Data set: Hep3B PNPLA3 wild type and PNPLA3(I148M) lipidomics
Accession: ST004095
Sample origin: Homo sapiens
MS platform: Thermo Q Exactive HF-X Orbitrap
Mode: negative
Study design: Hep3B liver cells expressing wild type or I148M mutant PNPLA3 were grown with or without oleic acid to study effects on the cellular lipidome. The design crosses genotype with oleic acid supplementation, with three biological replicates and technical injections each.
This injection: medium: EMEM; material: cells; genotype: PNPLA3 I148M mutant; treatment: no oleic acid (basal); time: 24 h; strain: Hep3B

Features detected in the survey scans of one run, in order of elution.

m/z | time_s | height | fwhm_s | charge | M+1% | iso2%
721.4864 | 504 | 4.8e4 | 18 | - | - | -
844.5676 | 504 | 4.3e4 | 23 | 1 | 39 | -
214.5194 | 504 | 3.6e4 | 6 | - | - | -
763.5614 | 505 | 8.9e4 | 16 | 1 | 47 | -
1082.6492 | 505 | 4.6e4 | 8 | 1 | 67 | 29
708.4842 | 506 | 5.3e4 | 9 | - | - | -
1269.7327 | 507 | 1.7e5 | 7 | 1 | 60 | 31
731.5352 | 509 | 8.6e4 | 21 | - | - | -
780.5178 | 510 | 6.3e4 | 12 | 1 | 49 | -
831.5176 | 511 | 8.1e4 | 9 | 1 | 57 | 17
608.3939 | 511 | 5.1e4 | 17 | - | - | -
520.3772 | 512 | 2.2e5 | 9 | 1 | 39 | -
864.5011 | 512 | 4.6e4 | 11 | 1 | 72 | -
732.5391 | 512 | 4.0e4 | 20 | - | - | -
355.3218 | 513 | 4.5e4 | 8 | 1 | 30 | -
1040.6380 | 514 | 1.7e5 | 7 | 1 | 63 | 28
945.2039 | 514 | 5.9e4 | 5 | 1 | 82 | 68
920.5955 | 514 | 5.1e4 | 6 | 1 | 69 | -
492.3824 | 515 | 4.1e4 | 7 | - | - | -
717.4715 | 516 | 7.7e4 | 8 | 1 | 41 | -
761.5456 | 517 | 2.5e5 | 10 | 1 | 47 | -
582.8806 | 517 | 4.3e4 | 72 | - | - | -
734.5004 | 518 | 4.8e4 | 7 | - | - | -
550.3881 | 520 | 8.1e4 | 7 | 1 | 23 | -
1370.7790 | 521 | 4.6e4 | 5 | 1 | 67 | -
719.5766 | 522 | 8.5e4 | 22 | 1 | 39 | -
348.9541 | 522 | 5.5e4 | 42 | - | - | -
522.3929 | 522 | 4.9e4 | 12 | - | - | -
359.0708 | 522 | 4.6e4 | 25 | - | - | -
872.5444 | 523 | 1.2e5 | 12 | - | - | -
901.5455 | 523 | 1.1e5 | 6 | 1 | 55 | -
693.4720 | 523 | 9.5e4 | 6 | - | - | -
825.5378 | 523 | 5.8e4 | 20 | - | - | -
869.5340 | 523 | 3.2e5 | 9 | 1 | 62 | 19
873.5479 | 525 | 7.3e4 | 12 | - | - | -
250.9645 | 525 | 6.7e4 | 15 | - | - | -
269.2123 | 525 | 4.3e4 | 5 | - | - | -
997.4650 | 525 | 4.3e4 | 7 | - | - | -
958.5049 | 525 | 3.6e4 | 7 | - | - | -
861.4904 | 526 | 2.0e5 | 5 | 1 | 60 | -
666.4508 | 526 | 1.9e5 | 5 | 1 | 38 | -
815.5613 | 526 | 1.8e5 | 14 | 1 | 54 | -
718.5744 | 526 | 1.6e5 | 24 | - | - | -
929.4785 | 526 | 7.9e4 | 7 | - | - | -
890.5169 | 526 | 7.8e4 | 24 | - | - | -
846.5347 | 526 | 5.0e4 | 13 | - | - | -
762.5080 | 526 | 4.2e4 | 8 | - | - | -
244.9852 | 527 | 1.2e5 | 83 | - | - | -
610.4454 | 527 | 1.2e5 | 15 | - | - | -
842.5557 | 527 | 7.9e4 | 13 | - | - | -
530.3099 | 527 | 4.4e4 | 9 | - | - | -
221.8785 | 528 | 2.1e5 | 4 | - | - | -
224.8797 | 528 | 2.1e5 | 4 | - | - | -
218.8775 | 528 | 2.1e5 | 4 | - | - | -
204.9399 | 528 | 1.4e5 | 6 | - | - | -
202.9286 | 528 | 1.1e5 | 8 | - | - | -
234.9290 | 528 | 6.5e4 | 16 | - | - | -
271.2279 | 528 | 5.5e4 | 24 | - | - | -
401.0826 | 528 | 5.2e4 | 16 | - | - | -
210.8836 | 528 | 4.5e4 | 21 | - | - | -
297.0592 | 528 | 4.4e4 | 58 | - | - | -
227.9816 | 528 | 4.0e4 | 15 | - | - | -
802.4646 | 529 | 9.3e4 | 6 | - | - | -
757.5031 | 529 | 3.9e4 | 13 | - | - | -
248.8877 | 529 | 3.5e4 | 14 | - | - | -
860.5907 | 530 | 3.1e5 | 17 | - | - | -
923.4928 | 530 | 1.0e5 | 11 | - | - | -
691.5553 | 530 | 8.2e4 | 19 | - | - | -
313.2384 | 530 | 6.2e4 | 24 | - | - | -
430.0689 | 530 | 5.9e4 | 34 | - | - | -
784.4932 | 531 | 9.5e4 | 6 | - | - | -
949.4746 | 531 | 8.8e4 | 16 | - | - | -
210.9688 | 531 | 6.6e4 | 102 | - | - | -
721.4941 | 531 | 6.2e4 | 14 | - | - | -
817.5667 | 531 | 4.3e4 | 9 | - | - | -
215.1284 | 531 | 4.0e4 | 10 | - | - | -
1085.4513 | 531 | 6.8e4 | 13 | - | - | -
1001.4854 | 531 | 6.5e4 | 9 | - | - | -
280.9829 | 531 | 5.9e4 | 20 | - | - | -
226.9655 | 531 | 5.7e4 | 9 | - | - | -
754.5044 | 531 | 5.6e4 | 5 | - | - | -
297.2434 | 531 | 5.2e4 | 6 | - | - | -
774.5215 | 531 | 4.7e4 | 15 | - | - | -
214.5177 | 533 | 1.1e5 | 10 | - | - | -
264.9343 | 533 | 7.5e4 | 35 | - | - | -
866.5559 | 533 | 6.7e4 | 7 | - | - | -
203.0597 | 533 | 5.0e4 | 76 | - | - | -
315.2541 | 533 | 4.2e4 | 19 | - | - | -
474.2857 | 533 | 4.2e4 | 17 | - | - | -
1091.4675 | 533 | 9.0e4 | 13 | 1 | 70 | -
207.0883 | 533 | 6.0e4 | 20 | - | - | -
898.5616 | 534 | 1.2e5 | 8 | 1 | 53 | -
1017.4629 | 534 | 8.8e4 | 15 | - | - | -
819.9454 | 534 | 8.2e4 | 5 | - | - | -
767.5268 | 534 | 5.8e4 | 9 | - | - | -
743.4872 | 535 | 2.7e5 | 7 | 1 | 46 | -
214.5141 | 535 | 1.7e5 | 12 | - | - | -
1153.4380 | 535 | 6.8e4 | 13 | - | - | -
302.8284 | 535 | 6.4e4 | 15 | - | - | -
242.1760 | 535 | 6.3e4 | 14 | - | - | -
826.3980 | 535 | 6.2e4 | 11 | - | - | -
1159.4517 | 535 | 6.1e4 | 7 | - | - | -
204.8795 | 535 | 6.0e4 | 10 | - | - | -
868.5698 | 535 | 5.3e4 | 11 | - | - | -
293.1758 | 536 | 3.0e5 | 11 | - | - | -
747.6170 | 536 | 1.8e5 | 12 | - | - | -
407.1686 | 536 | 1.3e5 | 15 | - | - | -
904.6007 | 536 | 1.0e5 | 10 | 1 | 77 | -
1640.0435 | 536 | 9.9e4 | 6 | 1 | 114 | -
481.3322 | 536 | 9.7e4 | 7 | - | - | -
791.6135 | 536 | 7.4e4 | 17 | - | - | -
819.1000 | 536 | 7.3e4 | 5 | 3 | 236 | -
812.7246 | 536 | 6.5e4 | 13 | - | - | -
204.8846 | 536 | 5.9e4 | 10 | - | - | -
904.4931 | 536 | 4.9e4 | 11 | - | - | -
285.2071 | 536 | 4.3e4 | 23 | - | - | -
955.4931 | 537 | 3.1e5 | 10 | 1 | 50 | -
811.5830 | 537 | 2.5e5 | 12 | 1 | 52 | -
895.5499 | 537 | 2.2e5 | 6 | 1 | 55 | -
473.2825 | 537 | 1.9e5 | 7 | - | - | -
839.6193 | 537 | 1.4e5 | 17 | 1 | 55 | 100
681.6151 | 537 | 1.3e5 | 11 | 1 | 55 | -
861.5928 | 537 | 1.3e5 | 17 | - | - | -
829.5923 | 537 | 1.1e5 | 13 | 1 | 80 | -
743.5950 | 537 | 9.5e4 | 17 | - | - | -
766.5245 | 537 | 8.0e4 | 15 | - | - | -
595.3253 | 537 | 7.1e4 | 11 | - | - | -
821.5715 | 537 | 6.3e4 | 8 | - | - | -
831.5041 | 537 | 4.3e4 | 13 | - | - | -
326.1877 | 537 | 4.1e4 | 18 | - | - | -
211.0971 | 537 | 4.1e4 | 11 | - | - | -
229.1079 | 537 | 3.4e4 | 6 | - | - | -
1023.4798 | 538 | 1.6e5 | 12 | 1 | 52 | -
620.4508 | 538 | 1.4e5 | 8 | 1 | 47 | -
1018.4663 | 538 | 7.0e4 | 7 | - | - | -
1495.0566 | 538 | 5.6e4 | 7 | - | - | -
950.4776 | 538 | 5.4e4 | 8 | - | - | -
787.5226 | 539 | 2.6e5 | 11 | 1 | 48 | -
795.5877 | 539 | 2.2e5 | 29 | 1 | 50 | -
1257.7306 | 539 | 9.1e4 | 9 | 1 | 61 | -
922.5604 | 539 | 9.1e4 | 12 | 1 | 65 | -
760.5142 | 539 | 6.5e4 | 13 | - | - | -
849.4959 | 539 | 4.0e4 | 9 | - | - | -
843.5041 | 540 | 1.3e5 | 4 | 1 | 58 | -
857.5188 | 541 | 1.4e5 | 6 | - | - | -
520.9100 | 542 | 5.2e4 | 8 | - | - | -
631.4822 | 542 | 3.8e4 | 6 | - | - | -
991.4856 | 542 | 3.4e4 | 7 | - | - | -
1354.7846 | 543 | 1.1e5 | 6 | 1 | 76 | 30
720.4953 | 543 | 5.1e4 | 8 | - | - | -
446.9056 | 543 | 4.4e4 | 15 | - | - | -
514.8925 | 543 | 3.8e4 | 23 | - | - | -
210.9687 | 543 | 3.8e4 | 45 | - | - | -
815.5613 | 544 | 7.6e4 | 7 | - | - | -
368.9614 | 544 | 3.7e4 | 10 | - | - | -
718.5744 | 545 | 1.0e5 | 19 | - | - | -
730.4672 | 545 | 8.7e4 | 10 | 1 | 47 | -
348.9541 | 545 | 4.8e4 | 12 | - | - | -
297.0591 | 545 | 4.1e4 | 15 | - | - | -
834.5084 | 546 | 5.2e4 | 6 | - | - | -
218.8775 | 546 | 4.0e4 | 35 | - | - | -
907.5345 | 546 | 3.5e4 | 6 | - | - | -
359.0709 | 547 | 4.6e4 | 45 | - | - | -
691.5555 | 547 | 4.3e4 | 13 | 1 | 54 | -
701.5843 | 548 | 2.6e5 | 52 | - | - | -
806.4982 | 548 | 1.8e5 | 9 | - | - | -
771.5781 | 548 | 1.0e5 | 18 | - | - | -
762.5005 | 548 | 5.1e4 | 6 | - | - | -
891.5203 | 548 | 3.7e4 | 8 | - | - | -
813.4934 | 549 | 4.1e4 | 17 | - | - | -
767.4881 | 551 | 1.1e5 | 6 | 1 | 41 | -
858.4731 | 551 | 8.4e4 | 13 | 1 | 47 | -
1423.0487 | 551 | 5.7e4 | 7 | - | - | -
852.4556 | 551 | 5.1e4 | 10 | - | - | -
530.3097 | 551 | 3.6e4 | 24 | - | - | -
1151.7047 | 552 | 1.3e5 | 5 | 1 | 56 | -
1446.1001 | 552 | 8.3e4 | 5 | - | - | -
784.5186 | 552 | 5.8e4 | 9 | - | - | -
718.4672 | 552 | 5.1e4 | 11 | - | - | -
926.4618 | 552 | 5.0e4 | 14 | - | - | -
728.6032 | 552 | 4.9e4 | 15 | 1 | 67 | -
775.6178 | 552 | 4.9e4 | 27 | - | - | -
859.5302 | 552 | 4.5e4 | 9 | - | - | -
662.4769 | 553 | 2.2e5 | 12 | 1 | 44 | -
790.4857 | 553 | 2.0e5 | 15 | 1 | 49 | -
749.5989 | 553 | 1.8e5 | 23 | 1 | 51 | -
875.5082 | 553 | 1.2e5 | 10 | 1 | 38 | -
745.9195 | 553 | 5.4e4 | 8 | - | - | -
739.6539 | 553 | 5.0e4 | 8 | - | - | -
793.5425 | 553 | 4.2e4 | 16 | - | - | -
702.5874 | 554 | 1.4e5 | 27 | 1 | 35 | -
725.5074 | 554 | 1.4e5 | 13 | - | - | -
794.5563 | 554 | 1.3e5 | 12 | - | - | -
943.4954 | 554 | 6.5e4 | 12 | 1 | 65 | -
816.5392 | 554 | 5.5e4 | 16 | - | - | -
745.1665 | 554 | 4.0e4 | 12 | - | - | -
215.1285 | 554 | 3.7e4 | 25 | - | - | -
228.9937 | 554 | 3.6e4 | 38 | - | - | -
333.0952 | 554 | 3.4e4 | 23 | - | - | -
1011.4831 | 554 | 5.3e4 | 11 | 1 | 66 | -
564.4032 | 554 | 4.3e4 | 7 | - | - | -
769.5048 | 555 | 2.6e5 | 7 | 1 | 59 | -
868.5710 | 555 | 6.7e4 | 13 | - | - | -
802.4648 | 555 | 6.1e4 | 5 | - | - | -
1079.4704 | 555 | 4.3e4 | 10 | - | - | -
796.6325 | 555 | 3.5e4 | 5 | - | - | -
356.1439 | 555 | 3.5e4 | 19 | - | - | -
716.5320 | 556 | 8.1e4 | 10 | 1 | 58 | -
745.4703 | 556 | 6.7e4 | 12 | - | - | -
842.5554 | 556 | 6.1e4 | 26 | - | - | -
844.5704 | 556 | 5.3e4 | 16 | 1 | 63 | -
472.0817 | 557 | 4.1e4 | 5 | - | - | -
226.9656 | 557 | 3.8e4 | 35 | - | - | -
735.5173 | 557 | 3.4e4 | 5 | - | - | -
778.5149 | 558 | 2.7e5 | 5 | 1 | 46 | 21
657.4986 | 558 | 1.5e5 | 6 | 1 | 46 | -
916.5325 | 558 | 5.7e4 | 18 | - | - | -
326.1874 | 558 | 3.8e4 | 4 | - | - | -
559.4006 | 559 | 6.9e4 | 7 | - | - | -
805.5229 | 559 | 5.2e4 | 11 | - | - | -
634.4456 | 559 | 5.0e4 | 8 | - | - | -
426.4038 | 559 | 3.5e4 | 15 | - | - | -
285.2070 | 559 | 3.5e4 | 12 | - | - | -
917.5355 | 560 | 5.4e4 | 6 | - | - | -
212.9644 | 560 | 4.4e4 | 23 | - | - | -
250.9645 | 560 | 3.9e4 | 25 | - | - | -
748.6172 | 561 | 3.9e4 | 4 | - | - | -
900.5664 | 562 | 8.7e4 | 13 | - | - | -
692.4666 | 562 | 7.1e4 | 5 | 1 | 46 | -
752.5272 | 562 | 4.5e4 | 12 | - | - | -
629.4429 | 562 | 4.1e4 | 36 | - | - | -
678.4711 | 562 | 3.4e4 | 10 | - | - | -
884.4887 | 563 | 9.2e4 | 21 | 1 | 49 | -
953.4824 | 563 | 4.1e4 | 5 | - | - | -
831.5039 | 564 | 9.3e4 | 6 | 1 | 65 | -
756.4829 | 564 | 8.1e4 | 18 | 1 | 58 | -
870.5225 | 564 | 4.4e4 | 8 | - | - | -
816.5017 | 564 | 2.6e5 | 22 | - | - | -
751.5237 | 564 | 1.8e5 | 23 | - | - | -
1287.7426 | 564 | 1.3e5 | 7 | 1 | 68 | -
387.1029 | 564 | 4.8e4 | 24 | - | - | -
839.5049 | 564 | 3.7e4 | 8 | - | - | -
1017.4943 | 565 | 1.2e5 | 6 | 1 | 57 | -
940.5669 | 565 | 1.1e5 | 6 | - | - | -
804.5190 | 565 | 1.1e5 | 14 | - | - | -
1086.6805 | 565 | 9.5e4 | 7 | 1 | 70 | -
730.4670 | 565 | 6.4e4 | 10 | - | - | -
952.4761 | 565 | 6.4e4 | 24 | - | - | -
1085.4810 | 565 | 6.1e4 | 6 | - | - | -
829.4830 | 565 | 5.3e4 | 9 | - | - | -
1079.4636 | 565 | 4.5e4 | 5 | - | - | -
1153.4673 | 565 | 3.8e4 | 5 | - | - | -
830.5958 | 565 | 3.6e4 | 10 | - | - | -
949.5071 | 566 | 3.0e5 | 6 | 1 | 48 | 17
791.6132 | 566 | 5.9e4 | 14 | - | - | -
826.5228 | 566 | 4.7e4 | 7 | - | - | -
782.5339 | 566 | 4.0e4 | 12 | - | - | -
810.5080 | 567 | 1.5e5 | 4 | - | - | -
838.5517 | 567 | 8.1e4 | 15 | 1 | 46 | -
797.5349 | 568 | 2.9e5 | 12 | - | - | -
754.5034 | 568 | 1.4e5 | 7 | 1 | 51 | -
918.5462 | 568 | 6.3e4 | 15 | - | - | -
297.1620 | 568 | 3.7e4 | 10 | - | - | -
817.5055 | 569 | 1.5e5 | 20 | 1 | 33 | -
924.5770 | 569 | 8.2e4 | 12 | 1 | 61 | -
871.5496 | 569 | 6.5e4 | 9 | 1 | 71 | -
934.5043 | 569 | 5.0e4 | 11 | - | - | -
837.5490 | 570 | 2.4e5 | 14 | - | - | -
738.5091 | 570 | 1.1e5 | 6 | - | - | -
813.5388 | 570 | 6.4e4 | 13 | - | - | -
742.5490 | 571 | 1.4e5 | 10 | 1 | 37 | -
786.5315 | 571 | 9.4e4 | 14 | - | - | -
794.5685 | 571 | 6.2e4 | 5 | - | - | -
878.4715 | 571 | 4.7e4 | 23 | - | - | -
1043.5106 | 571 | 3.8e4 | 6 | - | - | -
297.0588 | 571 | 3.6e4 | 11 | - | - | -
688.4918 | 572 | 2.3e5 | 25 | 1 | 44 | 17
866.5171 | 572 | 1.5e5 | 12 | 1 | 54 | -
975.5219 | 572 | 9.9e4 | 8 | 1 | 53 | -
369.3374 | 572 | 4.9e4 | 5 | - | - | -
908.4856 | 572 | 3.8e4 | 6 | - | - | -
946.4591 | 573 | 4.7e4 | 11 | - | - | -
953.4810 | 573 | 4.1e4 | 5 | - | - | -
356.1440 | 573 | 4.6e4 | 15 | - | - | -
813.5510 | 574 | 5.5e4 | 16 | - | - | -
608.4510 | 574 | 4.7e4 | 6 | - | - | -
1363.0368 | 574 | 4.3e4 | 9 | - | - | -
302.8297 | 574 | 3.9e4 | 31 | - | - | -
835.5398 | 575 | 1.0e5 | 4 | - | - | -
486.9967 | 575 | 5.1e4 | 13 | - | - | -
783.5870 | 575 | 4.0e4 | 11 | - | - | -
229.1442 | 575 | 3.5e4 | 41 | - | - | -
721.5507 | 576 | 2.4e5 | 13 | 1 | 48 | -
828.4799 | 576 | 1.4e5 | 8 | 1 | 63 | -
896.4676 | 576 | 7.0e4 | 8 | 1 | 50 | -
783.5019 | 576 | 4.8e4 | 17 | - | - | -
632.3916 | 576 | 4.0e4 | 5 | - | - | -
733.5042 | 577 | 1.8e5 | 9 | 1 | 50 | -
652.4560 | 577 | 1.3e5 | 12 | 1 | 40 | -
780.5180 | 577 | 9.3e4 | 13 | - | - | -
214.5152 | 577 | 7.9e4 | 8 | - | - | -
736.5162 | 577 | 7.8e4 | 4 | - | - | -
792.5407 | 577 | 7.5e4 | 11 | 1 | 44 | -
778.4646 | 577 | 7.1e4 | 6 | - | - | -
787.5331 | 577 | 6.4e4 | 13 | - | - | -
818.5551 | 577 | 4.4e4 | 6 | - | - | -
730.5036 | 577 | 3.9e4 | 9 | - | - | -
401.0824 | 577 | 3.7e4 | 14 | - | - | -
958.4373 | 577 | 3.4e4 | 5 | - | - | -
895.5358 | 578 | 5.4e4 | 9 | - | - | -
383.3533 | 579 | 5.6e4 | 17 | - | - | -
728.6041 | 579 | 4.6e4 | 17 | - | - | -
960.5193 | 580 | 5.4e4 | 9 | 1 | 84 | -
315.2541 | 580 | 3.7e4 | 12 | - | - | -
892.5322 | 581 | 2.1e5 | 12 | - | - | -
827.5548 | 581 | 1.5e5 | 10 | - | - | -
715.5124 | 581 | 7.5e4 | 19 | - | - | -
1028.5062 | 581 | 5.1e4 | 5 | - | - | -
842.5162 | 582 | 2.5e5 | 16 | 1 | 46 | -
773.5199 | 582 | 2.3e5 | 41 | - | - | -
1020.2224 | 582 | 8.0e4 | 10 | - | - | -
910.5032 | 582 | 8.0e4 | 14 | 1 | 57 | -
1019.2222 | 582 | 6.8e4 | 10 | - | - | -
242.1761 | 582 | 4.5e4 | 21 | - | - | -
218.8775 | 582 | 3.5e4 | 5 | - | - | -
835.5250 | 583 | 2.3e5 | 10 | - | - | -
951.2341 | 583 | 2.2e5 | 5 | 1 | 88 | 73
854.4971 | 583 | 7.2e4 | 7 | - | - | -
573.4164 | 584 | 1.0e5 | 8 | - | - | -
993.4936 | 585 | 3.1e5 | 6 | 1 | 50 | -
987.4771 | 585 | 1.9e5 | 5 | 1 | 52 | -
793.5031 | 585 | 1.6e5 | 8 | - | - | -
829.5923 | 585 | 1.2e5 | 15 | 1 | 54 | -
407.1687 | 585 | 1.2e5 | 21 | - | - | -
397.3687 | 585 | 1.1e5 | 23 | - | - | -
1061.4805 | 585 | 1.1e5 | 6 | 1 | 54 | -
1587.0467 | 585 | 1.0e5 | 7 | 1 | 107 | -
681.6152 | 585 | 9.5e4 | 12 | - | - | -
214.3853 | 585 | 7.8e4 | 5 | - | - | -
474.2858 | 585 | 7.1e4 | 12 | - | - | -
482.3361 | 585 | 6.9e4 | 9 | - | - | -
1716.0432 | 586 | 2.1e5 | 4 | 1 | 110 | 60
727.6000 | 586 | 1.1e5 | 20 | 1 | 73 | -
864.8827 | 586 | 1.1e5 | 5 | - | - | -
743.5954 | 586 | 9.8e4 | 18 | 1 | 71 | -
839.6192 | 586 | 8.7e4 | 17 | - | - | -
207.0883 | 586 | 7.2e4 | 44 | - | - | -
1595.0184 | 586 | 6.5e4 | 4 | - | - | -
214.3799 | 586 | 6.1e4 | 5 | - | - | -
210.8837 | 586 | 5.5e4 | 17 | - | - | -
831.6469 | 586 | 5.4e4 | 7 | - | - | -
693.4714 | 587 | 2.8e5 | 8 | 1 | 49 | -
1225.7424 | 587 | 2.0e5 | 11 | - | - | -
1339.7353 | 587 | 2.0e5 | 10 | 1 | 56 | 29
794.5024 | 587 | 1.4e5 | 9 | - | - | -
294.1793 | 587 | 1.1e5 | 9 | - | - | -
765.5770 | 587 | 9.5e4 | 12 | - | - | -
872.4680 | 587 | 8.2e4 | 6 | - | - | -
1742.0572 | 588 | 1.3e5 | 4 | 1 | 113 | -
805.4843 | 588 | 1.0e5 | 9 | - | - | -
221.1544 | 588 | 7.2e4 | 16 | - | - | -
344.9791 | 588 | 6.7e4 | 45 | - | - | -
297.1621 | 588 | 5.9e4 | 27 | - | - | -
941.4839 | 588 | 5.1e4 | 10 | - | - | -
1275.7603 | 588 | 4.5e4 | 8 | - | - | -
481.3323 | 589 | 2.2e5 | 13 | - | - | -
884.0240 | 589 | 9.9e4 | 5 | - | - | -
236.1052 | 589 | 9.4e4 | 21 | - | - | -
732.5213 | 589 | 8.7e4 | 4 | - | - | -
732.4449 | 589 | 8.4e4 | 7 | - | - | -
743.6337 | 589 | 7.0e4 | 15 | - | - | -
462.3226 | 589 | 6.5e4 | 13 | - | - | -
794.5567 | 590 | 1.6e5 | 12 | - | - | -
1769.0743 | 590 | 1.3e5 | 7 | - | - | -
841.6282 | 590 | 9.9e4 | 19 | - | - | -
1614.0649 | 590 | 7.6e4 | 9 | - | - | -
1640.0800 | 590 | 7.2e4 | 7 | - | - | -
220.8836 | 590 | 5.9e4 | 9 | - | - | -
859.5852 | 590 | 2.2e5 | 12 | - | - | -
718.5740 | 590 | 5.9e4 | 8 | - | - | -
221.1349 | 590 | 4.6e4 | 6 | - | - | -
1572.0817 | 591 | 1.1e5 | 4 | 1 | 86 | 61
967.4951 | 591 | 5.9e4 | 4 | 1 | 93 | -
719.5371 | 591 | 4.4e4 | 13 | - | - | -
791.6138 | 591 | 4.4e4 | 10 | - | - | -
819.5187 | 592 | 2.3e5 | 7 | 1 | 78 | -
1013.4933 | 592 | 1.9e5 | 8 | 1 | 56 | -
891.2374 | 592 | 1.0e5 | 7 | - | - | -
875.9311 | 592 | 1.0e5 | 7 | - | - | -
1770.0760 | 592 | 8.2e4 | 5 | - | - | -
883.0349 | 592 | 7.0e4 | 8 | - | - | -
220.8893 | 592 | 4.6e4 | 6 | - | - | -
860.5909 | 593 | 1.7e5 | 10 | - | - | -
1087.4957 | 593 | 1.7e5 | 9 | 1 | 42 | -
1768.0739 | 593 | 1.3e5 | 7 | - | - | -
1081.4782 | 593 | 9.8e4 | 7 | - | - | -
764.6060 | 593 | 6.7e4 | 17 | - | - | -
233.9302 | 593 | 6.1e4 | 9 | - | - | -
806.5363 | 593 | 4.4e4 | 10 | - | - | -
748.6180 | 593 | 4.1e4 | 14 | - | - | -
